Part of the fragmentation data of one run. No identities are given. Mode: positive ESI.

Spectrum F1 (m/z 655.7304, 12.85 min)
intermediate [10-50%]: 547.8976; 541.3837; 488.3390; 473.3260; 467.8403; 445.2983; 421.2947; 379.7477; 373.0252
dominant [>50%]: 655.7253

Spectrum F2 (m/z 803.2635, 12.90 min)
minor [<10%]: 776.4493; 554.9020; 554.4018; 496.3779; 438.3045; 409.3103; 389.2958
intermediate [10-50%]: 448.3106; 380.2686
dominant [>50%]: 803.2628

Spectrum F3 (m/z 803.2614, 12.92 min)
intermediate [10-50%]: 784.2322; 671.5033; 583.4250; 554.8983; 554.3948; 467.3332; 447.3112; 438.3031; 409.7926
dominant [>50%]: 803.2582

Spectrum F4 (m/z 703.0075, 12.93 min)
intermediate [10-50%]: 688.7469; 685.4744; 671.7506; 666.9980; 570.4030; 429.1974; 424.3144; 377.2464; 375.2236
dominant [>50%]: 703.0115

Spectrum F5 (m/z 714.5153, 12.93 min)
intermediate [10-50%]: 712.9941; 712.4728; 711.4756; 592.8983; 429.9597; 410.2756; 375.2467; 373.2496; 89.0674
dominant [>50%]: 714.5231

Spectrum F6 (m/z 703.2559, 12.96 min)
intermediate [10-50%]: 676.3599; 666.4644; 511.3552; 329.2545; 308.1859; 255.0940; 226.9616; 162.0198; 158.9739
dominant [>50%]: 703.2573

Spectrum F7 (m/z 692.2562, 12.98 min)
intermediate [10-50%]: 689.7658; 681.0376; 678.7412; 626.5767; 611.2352; 606.8931; 554.9133; 416.9596; 158.1015
dominant [>50%]: 692.2550

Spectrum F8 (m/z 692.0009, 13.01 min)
intermediate [10-50%]: 688.7341; 634.4536; 581.4147; 497.3458; 496.8494; 496.3651; 437.2917; 342.2368; 323.0543
dominant [>50%]: 692.0010

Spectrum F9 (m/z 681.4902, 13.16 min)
intermediate [10-50%]: 598.9201; 583.9040; 393.7743; 357.7451; 174.0484; 90.9810
dominant [>50%]: 681.4877; 678.4988; 504.8436; 411.3557

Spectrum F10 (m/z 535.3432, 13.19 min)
minor [<10%]: 533.0445; 423.2209; 233.0865; 162.9992
intermediate [10-50%]: 327.1010; 325.2188; 315.1988; 239.0460; 228.1074
dominant [>50%]: 535.3420

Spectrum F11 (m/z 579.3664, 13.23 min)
minor [<10%]: 535.3415; 365.1750; 327.2554; 324.7285; 310.0490; 297.1159; 270.1579; 221.0107
intermediate [10-50%]: 343.2301
dominant [>50%]: 579.3702

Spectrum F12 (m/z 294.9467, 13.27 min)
intermediate [10-50%]: 229.9659; 211.9520; 158.9695; 136.8844; 133.9769; 119.9557; 116.9719; 115.9663; 90.9816
dominant [>50%]: 117.9619

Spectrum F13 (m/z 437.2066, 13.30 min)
intermediate [10-50%]: 373.2387; 327.2395; 303.1212; 239.0876; 225.0969; 162.9995; 158.9693; 132.9913; 90.9856
dominant [>50%]: 437.2099

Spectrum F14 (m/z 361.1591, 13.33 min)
intermediate [10-50%]: 359.2576; 313.2043; 255.0598; 207.1015; 197.9806; 184.9922; 158.9707; 146.0027; 90.9780
dominant [>50%]: 361.1607

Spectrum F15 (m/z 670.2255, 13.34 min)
intermediate [10-50%]: 668.4266; 605.9291; 561.4569; 533.8798; 524.8599; 437.2234; 388.2689; 163.0017
dominant [>50%]: 670.2210; 667.4290

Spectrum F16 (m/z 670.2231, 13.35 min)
intermediate [10-50%]: 668.4320; 667.4246; 665.9979; 658.5336; 554.3964; 489.3421; 436.2678; 330.2001; 185.1222
dominant [>50%]: 670.2236

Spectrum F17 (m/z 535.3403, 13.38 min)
minor [<10%]: 468.9384
intermediate [10-50%]: 495.3057; 492.2310; 490.3319; 403.2074; 369.0944; 311.3875; 177.0197; 163.0012
dominant [>50%]: 535.3414

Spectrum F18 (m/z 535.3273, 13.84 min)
intermediate [10-50%]: 409.1899; 401.1548; 301.2151; 284.9642; 261.0763; 255.0596; 132.9892; 111.1177; 90.9798
dominant [>50%]: 535.3292

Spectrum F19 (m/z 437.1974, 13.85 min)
intermediate [10-50%]: 369.1948; 327.2287; 325.2091; 255.0562; 215.2681; 184.8862; 162.9992; 135.0056; 90.9797
dominant [>50%]: 437.1974

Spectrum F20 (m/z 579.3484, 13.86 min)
intermediate [10-50%]: 539.0446; 374.2542; 373.2404; 327.2265; 265.0316; 255.0606; 242.9788; 239.0470; 130.0851
dominant [>50%]: 579.3508

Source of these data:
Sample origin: Mus musculus
Acquired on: maXis
Material: feces
Method: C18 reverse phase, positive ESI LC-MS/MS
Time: day of treatment: d3
Treatment: GOS in drinking water
Treatment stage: Treatment
